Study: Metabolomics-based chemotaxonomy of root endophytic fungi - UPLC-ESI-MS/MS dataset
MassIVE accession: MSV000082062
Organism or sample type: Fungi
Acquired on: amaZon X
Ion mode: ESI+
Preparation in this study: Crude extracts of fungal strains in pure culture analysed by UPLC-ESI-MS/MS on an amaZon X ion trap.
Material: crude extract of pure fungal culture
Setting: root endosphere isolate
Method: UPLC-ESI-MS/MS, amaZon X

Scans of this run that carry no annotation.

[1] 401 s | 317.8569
205.048/0.06 | 207.044/0.07 | 217.112/0.04 | 231.044/0.28 | 232.096/0.05 | 239.023/0.04 | 249.036/0.41 | 250.053/0.05 |
251.079/0.11 | 255.081/0.08 | 257.084/0.04 | 259.064/0.13 | 265.087/0.05 | 267.076/0.13 | 268.046/0.03 | 273.060/0.15 |
275.124/0.10 | 281.081/0.25 | 283.103/0.17 | 299.115/1.00 | 300.023/0.18 | 301.083/0.29

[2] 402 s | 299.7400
187.012/0.13 | 213.033/0.05 | 215.053/0.07 | 216.083/0.08 | 217.111/0.06 | 225.030/0.03 | 231.029/0.33 | 232.018/0.07 |
239.036/0.11 | 241.032/0.06 | 243.080/0.04 | 253.104/0.10 | 255.082/0.07 | 257.081/0.09 | 263.125/0.12 | 266.043/0.04 |
281.086/1.00 | 282.070/0.18

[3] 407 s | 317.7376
205.021/0.09 | 207.062/0.05 | 215.100/0.04 | 231.042/0.28 | 232.023/0.06 | 243.032/0.04 | 247.086/0.05 | 249.021/0.31 |
251.062/0.06 | 255.104/0.11 | 257.085/0.16 | 259.099/0.11 | 263.129/0.04 | 267.040/0.18 | 273.138/0.14 | 275.145/0.15 |
281.094/0.30 | 282.042/0.05 | 283.108/0.11 | 299.083/1.00 | 300.062/0.17 | 301.130/0.39

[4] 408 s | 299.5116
187.105/0.12 | 217.042/0.06 | 229.084/0.07 | 231.051/0.24 | 233.004/0.03 | 239.146/0.09 | 241.027/0.05 | 253.056/0.08 |
255.074/0.05 | 257.057/0.11 | 263.075/0.14 | 281.086/1.00 | 282.059/0.15

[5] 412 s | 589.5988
181.111/0.12 | 209.080/0.23 | 210.121/0.04 | 268.199/0.07 | 294.192/0.06 | 322.149/1.00 | 323.136/0.17 | 324.098/0.04 |
381.224/0.30 | 382.220/0.04 | 392.816/0.07 | 393.198/0.73 | 394.177/0.15 | 476.275/0.08 | 571.277/0.05

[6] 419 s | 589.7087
181.135/0.11 | 209.096/0.21 | 210.129/0.04 | 268.140/0.11 | 293.292/0.04 | 294.103/0.09 | 322.187/1.00 | 323.154/0.17 |
381.210/0.26 | 382.183/0.05 | 393.194/0.87 | 394.216/0.09 | 476.195/0.08 | 571.258/0.05 | 573.234/0.03

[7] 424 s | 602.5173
349.284/0.08 | 350.295/0.06 | 351.275/0.20 | 352.234/0.32 | 353.267/0.06 | 375.287/0.03 | 377.238/0.05 | 392.311/0.05 |
395.286/0.06 | 419.269/0.03 | 435.281/0.35 | 436.248/1.00 | 437.252/0.89 | 438.290/0.19 | 439.276/0.04 | 455.241/0.07 |
522.340/0.04 | 566.273/0.09 | 583.172/0.03 | 584.229/0.08

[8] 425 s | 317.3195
187.131/0.03 | 203.072/0.03 | 205.032/0.05 | 215.046/0.04 | 219.077/0.05 | 231.072/0.24 | 232.051/0.03 | 243.049/0.04 |
249.065/0.22 | 253.085/0.05 | 255.034/0.05 | 257.044/0.06 | 259.034/0.05 | 267.033/0.19 | 268.074/0.04 | 273.063/0.12 |
281.103/0.22 | 282.127/0.04 | 299.108/1.00 | 300.132/0.18

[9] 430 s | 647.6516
420.258/0.05 | 421.310/0.04 | 500.311/0.06 | 541.356/0.04 | 557.335/0.23 | 558.288/0.10 | 559.366/0.05 | 575.377/0.07 |
585.274/0.25 | 586.309/0.13 | 601.307/0.15 | 602.307/0.06 | 603.287/1.00 | 604.271/0.31 | 605.307/0.06 | 611.308/0.10 |
612.256/0.06 | 619.324/0.17 | 620.297/0.05 | 629.300/0.84 | 630.280/0.27 | 631.294/0.13

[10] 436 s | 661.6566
557.360/0.10 | 585.321/0.07 | 589.355/0.03 | 601.338/0.11 | 611.351/0.04 | 617.333/1.00 | 618.276/0.33 | 619.311/0.08 |
629.280/0.05 | 633.363/0.04 | 643.344/0.11 | 644.310/0.03

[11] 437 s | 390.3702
144.061/0.07 | 170.136/0.06 | 173.111/0.05 | 184.159/0.05 | 187.982/0.06 | 191.125/0.15 | 200.069/0.12 | 203.129/0.06 |
332.172/0.07 | 342.195/0.18 | 343.139/0.08 | 344.181/0.21 | 345.160/0.06 | 353.094/0.10 | 354.190/0.33 | 355.191/0.12 |
360.162/0.21 | 362.201/0.34 | 363.247/0.06 | 371.137/0.42 | 372.183/1.00 | 373.153/0.29

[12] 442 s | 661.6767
472.233/0.07 | 557.283/0.07 | 567.299/0.03 | 585.286/0.41 | 586.300/0.16 | 587.298/0.06 | 589.345/0.05 | 601.311/0.13 |
602.339/0.07 | 611.292/0.14 | 612.289/0.06 | 617.299/1.00 | 618.295/0.33 | 619.260/0.05 | 629.294/0.85 | 630.309/0.21 |
631.320/0.05 | 633.361/0.10 | 634.359/0.05 | 643.265/0.21 | 644.298/0.07

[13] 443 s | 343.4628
133.150/0.10 | 193.046/0.07 | 205.055/0.04 | 297.104/0.05 | 307.090/0.06 | 325.113/1.00 | 326.089/0.18

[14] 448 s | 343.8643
133.140/0.09 | 189.083/0.06 | 193.000/0.05 | 201.101/0.05 | 205.027/0.14 | 215.069/0.06 | 217.068/0.05 | 229.021/0.07 |
231.105/0.10 | 233.060/0.06 | 244.995/0.06 | 247.065/0.07 | 263.039/0.10 | 281.177/0.08 | 283.140/0.11 | 285.154/0.05 |
291.143/0.09 | 303.121/0.11 | 309.134/0.22 | 325.115/1.00 | 326.125/0.20 | 327.108/0.62

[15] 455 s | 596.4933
393.226/0.07 | 419.277/0.34 | 420.239/0.06 | 437.280/0.17 | 461.265/0.04 | 479.269/1.00 | 480.272/0.18 | 481.230/0.04 |
497.265/0.21 | 498.287/0.07 | 499.325/0.04 | 516.331/0.05 | 536.306/0.13 | 537.329/0.03 | 550.339/0.05 | 560.249/0.08 |
561.218/0.03 | 578.262/0.09 | 579.165/0.04

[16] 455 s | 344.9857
193.038/0.10 | 205.060/0.07 | 231.023/0.08 | 241.077/0.11 | 245.051/0.08 | 263.076/0.06 | 271.103/0.06 | 283.052/0.06 |
284.193/0.08 | 285.034/0.11 | 291.103/0.06 | 299.085/0.06 | 301.146/0.10 | 307.094/0.08 | 309.085/0.13 | 315.139/0.08 |
317.095/0.05 | 324.128/0.26 | 325.103/1.00 | 326.142/0.16 | 327.108/0.84 | 328.101/0.19

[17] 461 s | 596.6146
319.169/0.14 | 393.296/0.06 | 401.239/0.04 | 419.269/0.73 | 420.313/0.21 | 436.245/0.20 | 437.247/0.23 | 438.313/0.06 |
474.297/0.05 | 479.281/1.00 | 480.243/0.26 | 481.272/0.06 | 497.252/0.25 | 498.221/0.06 | 500.319/0.08 | 518.294/0.11 |
519.284/0.04 | 536.299/0.40 | 537.299/0.13 | 560.320/0.08 | 578.262/0.12 | 579.282/0.05

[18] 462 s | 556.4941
242.155/0.19 | 243.175/0.11 | 340.212/0.15 | 360.189/0.13 | 378.194/0.15 | 379.238/0.14 | 380.277/0.11 | 396.257/0.24 |
398.220/0.13 | 414.246/0.38 | 442.323/0.20 | 452.299/0.17 | 460.347/0.30 | 461.358/0.14 | 478.304/1.00 | 479.279/0.10 |
496.312/0.76 | 497.304/0.15 | 512.271/0.12 | 520.237/0.15 | 538.275/0.80 | 539.237/0.18

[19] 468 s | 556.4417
242.071/0.23 | 320.215/0.23 | 396.282/0.38 | 398.259/0.32 | 414.268/0.55 | 442.272/0.33 | 450.340/0.24 | 458.156/0.20 |
460.351/0.42 | 461.337/0.20 | 476.332/0.36 | 478.345/1.00 | 479.313/0.29 | 494.285/0.55 | 495.293/0.24 | 496.340/0.98 |
512.229/0.32 | 536.302/0.24 | 537.175/0.55 | 538.287/0.89 | 539.201/0.59 | 547.613/0.20

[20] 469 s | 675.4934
419.233/0.11 | 420.295/0.27 | 497.320/0.07 | 508.300/0.33 | 509.355/0.06 | 528.301/0.08 | 585.332/0.64 | 586.331/0.15 |
603.338/0.10 | 611.293/0.09 | 613.312/0.16 | 629.361/0.17 | 630.372/0.06 | 631.338/1.00 | 632.320/0.31 | 633.332/0.10 |
639.358/0.09 | 647.366/0.13 | 655.323/0.07 | 657.331/0.75 | 658.321/0.23 | 659.276/0.09

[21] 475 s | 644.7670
393.294/0.04 | 419.291/0.24 | 420.292/0.08 | 437.199/0.06 | 438.270/0.03 | 461.265/0.04 | 479.266/1.00 | 480.262/0.22 |
497.279/0.07 | 564.278/0.07 | 565.375/0.03 | 584.350/0.09 | 608.252/0.05 | 626.276/0.08 | 627.317/0.04

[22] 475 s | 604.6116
203.148/0.12 | 232.039/0.14 | 290.091/0.48 | 325.257/0.18 | 328.171/0.14 | 388.137/0.18 | 426.145/0.15 | 427.315/0.17 |
444.253/0.25 | 446.182/0.15 | 462.227/0.41 | 463.231/0.15 | 490.264/0.27 | 500.243/0.15 | 508.304/0.52 | 526.288/1.00 |
527.243/0.31 | 544.286/0.83 | 560.253/0.13 | 568.265/0.21 | 586.329/0.52 | 587.239/0.17

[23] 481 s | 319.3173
187.117/0.05 | 203.065/0.03 | 205.004/0.05 | 217.089/0.08 | 230.136/0.03 | 231.060/0.32 | 231.992/0.05 | 249.034/0.11 |
255.095/0.04 | 257.140/0.08 | 265.105/0.07 | 267.033/0.14 | 283.107/1.00 | 284.108/0.19 | 301.085/1.00 | 302.088/0.13

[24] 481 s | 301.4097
187.074/0.04 | 215.039/0.04 | 217.025/0.15 | 241.042/0.05 | 255.049/0.04 | 265.092/0.11 | 283.114/1.00 | 284.120/0.12

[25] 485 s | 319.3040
187.107/0.07 | 189.063/0.03 | 203.070/0.04 | 205.083/0.05 | 217.084/0.08 | 231.075/0.40 | 232.104/0.04 | 249.049/0.12 |
255.135/0.05 | 257.146/0.08 | 265.107/0.08 | 267.062/0.13 | 283.115/0.89 | 284.128/0.17 | 301.124/1.00 | 302.111/0.16

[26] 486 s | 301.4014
187.094/0.04 | 189.083/0.04 | 215.062/0.04 | 217.084/0.12 | 255.119/0.06 | 265.109/0.14 | 266.142/0.03 | 283.095/1.00 |
284.111/0.16

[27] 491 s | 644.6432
319.168/0.10 | 393.225/0.04 | 401.289/0.06 | 419.268/0.59 | 420.281/0.19 | 437.235/0.08 | 461.278/0.04 | 479.268/1.00 |
480.277/0.32 | 484.235/0.10 | 485.193/0.05 | 497.192/0.09 | 548.319/0.03 | 564.266/0.06 | 566.319/0.08 | 567.268/0.03 |
584.256/0.22 | 585.260/0.08 | 608.280/0.06 | 609.242/0.04 | 626.269/0.13 | 627.233/0.04

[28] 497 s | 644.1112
333.215/0.16 | 334.246/0.05 | 391.190/0.06 | 393.264/0.37 | 394.278/0.05 | 417.256/0.11 | 419.285/0.18 | 420.348/0.06 |
459.210/0.06 | 477.240/1.00 | 478.238/0.22 | 479.281/0.27 | 480.260/0.05 | 582.219/0.09 | 584.268/0.09

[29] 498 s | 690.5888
330.054/0.07 | 354.032/0.06 | 355.019/0.04 | 372.024/0.13 | 373.033/0.35 | 374.057/0.09 | 375.036/0.04 | 535.081/0.03 |
602.059/0.09 | 604.119/0.04 | 628.162/0.05 | 629.116/0.04 | 630.216/0.04 | 636.046/0.04 | 648.124/0.03 | 654.140/0.25 |
655.116/0.12 | 656.164/0.08 | 672.169/1.00 | 673.099/0.41 | 674.129/0.24

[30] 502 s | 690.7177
330.117/0.10 | 354.022/0.06 | 356.024/0.04 | 372.026/0.16 | 373.019/0.44 | 374.061/0.11 | 375.060/0.07 | 602.086/0.06 |
604.110/0.05 | 622.146/0.09 | 628.226/0.05 | 630.141/0.04 | 646.215/0.05 | 647.237/0.04 | 648.096/0.07 | 654.123/0.27 |
655.111/0.16 | 656.110/0.11 | 671.226/0.08 | 672.126/1.00 | 673.147/0.44 | 674.146/0.37

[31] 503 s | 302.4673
163.096/0.20 | 177.085/0.06 | 187.054/0.08 | 189.112/0.04 | 191.030/0.09 | 201.106/0.05 | 203.005/0.05 | 215.050/0.04 |
217.094/0.14 | 227.062/0.13 | 229.141/0.05 | 241.102/0.05 | 243.104/0.09 | 255.141/0.04 | 257.082/0.08 | 261.091/0.04 |
265.104/0.08 | 266.109/0.04 | 267.105/0.06 | 283.091/1.00 | 284.076/0.18 | 285.134/0.33

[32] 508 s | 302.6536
163.068/0.03 | 187.049/0.04 | 215.028/0.04 | 217.077/0.14 | 227.055/0.05 | 229.079/0.03 | 241.094/0.04 | 255.126/0.04 |
257.111/0.03 | 265.125/0.12 | 283.112/1.00 | 284.116/0.20 | 285.139/0.08

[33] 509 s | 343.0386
170.174/0.05 | 175.147/0.04 | 184.071/0.09 | 223.178/0.05 | 240.219/0.25 | 251.195/0.05 | 275.105/0.04 | 283.058/0.04 |
289.072/0.08 | 295.047/0.07 | 299.154/0.06 | 306.862/0.09 | 307.117/0.24 | 308.246/0.14 | 309.008/0.04 | 314.235/0.13 |
323.117/0.07 | 323.334/0.12 | 324.182/0.13 | 325.095/1.00 | 326.108/0.20 | 332.129/0.18

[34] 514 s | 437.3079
213.168/0.07 | 243.017/0.05 | 287.208/0.13 | 303.088/1.00 | 304.101/0.15 | 367.079/0.03 | 378.426/0.03 | 386.101/0.06 |
394.305/0.04 | 403.192/0.07 | 407.153/0.06 | 408.009/0.03 | 417.237/0.06 | 418.089/0.06 | 419.224/0.04

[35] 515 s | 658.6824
319.159/0.06 | 357.207/0.05 | 359.215/0.07 | 419.262/0.47 | 420.202/0.12 | 433.271/0.06 | 451.254/0.06 | 484.237/0.13 |
493.272/1.00 | 494.263/0.21 | 495.234/0.05 | 511.297/0.09 | 578.279/0.07 | 584.312/0.31 | 585.329/0.10 | 597.621/0.05 |
622.277/0.08 | 623.208/0.06 | 638.987/0.08 | 639.270/0.07 | 640.317/0.13 | 641.235/0.08

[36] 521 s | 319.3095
187.094/0.03 | 203.046/0.04 | 205.105/0.04 | 217.088/0.12 | 219.026/0.04 | 231.030/0.37 | 232.070/0.05 | 249.037/0.11 |
255.118/0.04 | 257.139/0.08 | 265.137/0.07 | 267.074/0.17 | 268.021/0.04 | 283.116/0.77 | 284.112/0.16 | 299.105/0.04 |
301.118/1.00 | 302.137/0.15

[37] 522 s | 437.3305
210.054/0.10 | 255.134/0.21 | 277.216/0.09 | 287.225/0.44 | 288.148/0.13 | 294.096/0.11 | 295.193/0.10 | 303.082/1.00 |
304.171/0.31 | 309.083/0.08 | 335.108/0.09 | 349.057/0.07 | 349.258/0.07 | 355.271/0.07 | 372.071/0.11 | 378.182/0.11 |
403.125/0.08 | 417.245/0.21 | 418.103/0.14 | 418.486/0.10 | 420.089/0.12 | 426.678/0.09

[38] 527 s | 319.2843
187.086/0.03 | 189.103/0.03 | 205.029/0.04 | 217.027/0.09 | 219.011/0.05 | 231.054/0.41 | 232.052/0.04 | 249.044/0.15 |
255.140/0.05 | 257.124/0.10 | 265.072/0.07 | 267.010/0.19 | 283.120/0.93 | 284.104/0.12 | 299.104/0.06 | 300.205/0.04 |
301.117/1.00 | 302.139/0.16

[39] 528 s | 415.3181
119.121/1.00 | 120.099/0.15 | 133.060/0.19 | 141.991/0.12 | 279.052/0.18 | 295.072/0.38 | 296.031/0.10 | 353.200/0.13 |
355.142/0.10 | 362.774/0.09 | 370.224/0.11 | 373.057/0.09 | 375.123/0.10 | 379.171/0.13 | 380.269/0.10 | 384.219/0.11 |
391.032/0.14 | 393.322/0.17 | 395.318/0.15 | 396.236/0.33 | 397.160/0.51 | 398.247/0.19

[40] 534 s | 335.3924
161.201/0.08 | 195.070/1.00 | 196.049/0.17 | 217.171/0.07 | 221.147/0.08 | 235.037/0.05 | 236.049/0.08 | 236.991/0.07 |
247.056/0.06 | 265.022/0.05 | 268.939/0.05 | 273.089/0.12 | 276.081/0.07 | 276.998/0.06 | 277.262/0.06 | 280.171/0.08 |
283.116/0.06 | 289.173/0.08 | 293.022/0.08 | 312.272/0.06 | 317.115/0.32 | 326.021/0.06

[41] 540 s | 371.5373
144.091/0.03 | 188.051/0.09 | 203.192/0.06 | 254.035/0.03 | 256.300/0.04 | 268.259/1.00 | 269.296/0.08 | 292.285/0.05 |
307.095/0.03 | 310.132/0.11 | 325.851/0.03 | 334.336/0.04 | 334.866/0.03 | 344.203/0.29 | 352.135/0.08 | 353.191/0.04 |
354.187/0.37 | 362.234/0.04

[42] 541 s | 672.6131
319.187/0.12 | 359.251/0.06 | 401.235/0.05 | 419.264/0.49 | 420.286/0.13 | 421.278/0.08 | 447.290/0.09 | 465.287/0.07 |
466.349/0.05 | 484.247/0.09 | 507.291/1.00 | 508.291/0.27 | 525.358/0.06 | 526.289/0.04 | 566.307/0.08 | 584.297/0.21 |
585.255/0.05 | 592.334/0.09 | 636.300/0.08 | 637.240/0.04 | 654.300/0.11 | 655.365/0.05

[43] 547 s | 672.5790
419.247/0.78 | 420.272/0.28 | 482.373/0.08 | 483.346/0.14 | 484.349/0.09 | 501.441/0.08 | 507.310/1.00 | 508.271/0.28 |
566.354/0.11 | 584.263/0.22 | 593.298/0.13 | 625.201/0.21 | 626.215/0.07 | 627.245/0.10 | 635.290/0.13 | 636.233/0.09 |
637.319/0.18 | 653.190/0.28 | 654.100/0.20 | 654.304/0.13 | 655.183/0.15 | 656.243/0.10

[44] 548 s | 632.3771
419.180/0.05 | 423.166/0.09 | 441.305/0.13 | 444.237/0.07 | 459.302/0.06 | 490.293/0.05 | 526.280/0.09 | 551.284/0.05 |
559.233/0.07 | 562.738/0.05 | 577.240/0.18 | 578.331/0.11 | 594.350/0.07 | 595.280/0.49 | 596.255/0.30 | 597.268/0.16 |
612.218/0.13 | 612.787/0.06 | 613.286/1.00 | 613.923/0.07 | 614.233/0.29 | 615.295/0.23

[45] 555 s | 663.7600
333.113/0.32 | 351.158/0.54 | 352.177/0.20 | 371.671/0.18 | 371.994/0.16 | 373.104/0.15 | 373.673/0.16 | 376.274/0.17 |
377.852/0.28 | 384.010/0.40 | 384.451/0.28 | 384.930/0.17 | 389.356/0.13 | 404.408/0.30 | 404.697/0.27 | 405.116/0.89 |
405.438/0.76 | 405.658/0.13 | 406.436/0.15 | 523.000/0.15 | 645.318/1.00 | 646.369/0.34

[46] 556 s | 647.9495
241.098/0.12 | 335.234/0.08 | 353.161/0.26 | 353.795/0.10 | 354.105/0.05 | 354.316/0.06 | 354.958/0.18 | 355.303/0.04 |
355.994/0.08 | 360.792/0.04 | 386.807/0.08 | 490.176/0.08 | 518.308/0.05 | 519.234/0.05 | 536.259/0.06 | 603.247/0.06 |
611.411/0.47 | 612.405/0.32 | 613.403/0.26 | 629.361/1.00 | 630.377/0.42 | 631.329/0.26

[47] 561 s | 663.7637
325.167/0.17 | 343.122/0.38 | 360.154/0.18 | 361.198/0.34 | 405.140/0.24 | 405.471/0.16 | 516.245/0.26 | 534.267/1.00 |
543.404/0.40 | 544.375/0.14 | 551.324/0.31 | 552.286/0.14 | 560.194/0.14 | 600.070/0.17 | 607.276/0.18 | 619.215/0.17 |
629.123/0.28 | 643.229/0.26 | 644.247/0.20 | 645.291/0.50 | 646.341/0.19 | 647.291/0.53

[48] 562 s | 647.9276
353.199/0.12 | 354.169/0.12 | 507.352/0.08 | 557.277/0.11 | 575.280/0.09 | 585.273/0.15 | 601.336/0.07 | 602.364/0.11 |
603.295/0.69 | 604.311/0.23 | 605.241/0.07 | 610.333/0.07 | 611.124/0.16 | 611.324/0.16 | 612.292/0.18 | 613.350/0.13 |
619.281/0.10 | 627.321/0.08 | 628.284/0.22 | 629.334/1.00 | 630.350/0.50 | 631.289/0.20

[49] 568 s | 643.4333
288.017/0.13 | 306.089/0.12 | 311.062/0.15 | 331.237/0.09 | 332.182/0.07 | 338.255/0.07 | 468.115/0.07 | 477.244/0.05 |
479.312/0.10 | 482.303/0.10 | 494.334/0.05 | 584.310/0.07 | 599.272/0.24 | 600.320/0.06 | 607.379/0.05 | 611.193/0.05 |
615.283/0.10 | 622.040/0.05 | 624.234/0.08 | 625.247/1.00 | 626.259/0.32 | 627.108/0.08

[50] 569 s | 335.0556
133.090/0.04 | 190.973/0.05 | 195.077/0.08 | 215.019/0.07 | 225.021/0.06 | 228.154/0.06 | 236.022/0.19 | 244.022/0.05 |
255.042/0.05 | 258.120/0.04 | 265.042/0.05 | 269.176/0.10 | 287.023/0.07 | 299.097/0.10 | 313.192/0.24 | 315.212/1.00 |
316.192/0.15 | 317.282/0.10 | 320.687/0.05 | 326.667/0.06 | 333.216/0.05

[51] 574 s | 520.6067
184.070/1.00 | 185.086/0.06 | 502.292/0.74 | 503.292/0.23

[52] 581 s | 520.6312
184.036/1.00 | 185.039/0.04 | 315.077/0.05 | 365.091/0.12 | 500.682/0.03 | 501.207/0.05 | 502.300/0.80 | 503.291/0.32 |
504.249/0.07 | 510.309/0.03

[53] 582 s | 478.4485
337.284/0.78 | 338.274/0.16 | 367.216/0.04 | 416.245/0.04 | 417.231/0.05 | 459.219/0.07 | 460.243/1.00 | 461.223/0.20

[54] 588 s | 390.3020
119.048/0.03 | 142.039/0.20 | 147.120/0.05 | 160.068/0.26 | 161.108/0.14 | 175.196/0.03 | 203.166/1.00 | 204.146/0.17 |
231.160/0.31 | 232.154/0.05 | 303.153/0.05 | 328.206/0.05 | 333.230/0.04 | 344.197/0.03 | 346.224/0.11 | 348.077/0.04 |
371.198/0.04 | 372.183/0.04 | 373.308/0.05

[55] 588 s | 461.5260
255.106/0.32 | 304.069/0.08 | 305.117/1.00 | 306.111/0.15 | 307.005/0.03

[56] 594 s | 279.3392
109.142/0.38 | 121.123/0.17 | 123.145/0.47 | 131.119/0.20 | 137.172/0.50 | 147.125/0.25 | 149.110/0.18 | 151.194/0.33 |
159.104/0.27 | 161.177/0.20 | 163.109/0.28 | 165.143/0.22 | 173.122/0.45 | 177.138/0.24 | 179.110/0.21 | 187.112/0.39 |
191.136/0.35 | 195.116/0.23 | 209.161/0.31 | 223.138/0.44 | 243.193/1.00 | 261.179/0.81

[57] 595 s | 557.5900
197.129/0.04 | 223.108/0.04 | 265.181/0.04 | 279.239/0.05 | 281.146/0.06 | 283.200/0.04 | 295.214/0.05 | 373.264/0.04 |
383.255/0.05 | 401.324/0.08 | 415.429/0.05 | 423.328/0.05 | 451.336/0.05 | 452.382/0.05 | 487.276/0.05 | 501.404/0.05 |
503.446/0.10 | 521.416/1.00 | 522.419/0.33 | 523.451/0.05 | 539.392/0.79 | 540.399/0.31

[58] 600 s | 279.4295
123.104/0.21 | 135.126/0.19 | 137.094/0.20 | 149.104/0.30 | 151.090/0.20 | 163.130/0.20 | 167.029/1.00 | 173.154/0.39 |
177.118/0.41 | 179.177/0.18 | 181.144/0.18 | 187.155/0.29 | 205.145/0.19 | 207.084/0.17 | 208.068/0.33 | 209.088/0.27 |
219.154/0.21 | 223.128/0.41 | 233.116/0.19 | 235.158/0.26 | 243.155/0.68 | 261.131/0.70

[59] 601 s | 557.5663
327.046/0.30 | 353.180/1.00 | 371.123/0.14 | 387.151/0.16 | 397.056/0.14 | 425.267/0.32 | 468.122/0.24 | 482.132/0.16 |
485.088/0.18 | 498.201/0.48 | 499.235/0.36 | 512.121/0.24 | 513.051/0.16 | 521.365/0.15 | 530.121/0.14 | 538.144/0.22 |
538.327/0.26 | 539.278/0.61 | 540.255/0.39 | 541.075/0.23 | 549.271/0.15 | 555.196/0.20

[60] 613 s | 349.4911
126.059/0.06 | 140.066/0.10 | 144.113/0.12 | 169.997/0.07 | 175.084/0.06 | 188.061/0.20 | 195.072/1.00 | 196.011/0.15 |
200.152/0.08 | 214.041/0.15 | 236.190/0.08 | 252.241/0.06 | 285.148/0.08 | 289.116/0.08 | 304.183/0.06 | 312.105/0.07 |
318.122/0.06 | 319.162/0.35 | 320.247/0.08 | 330.164/0.74 | 331.185/0.32 | 332.224/0.06
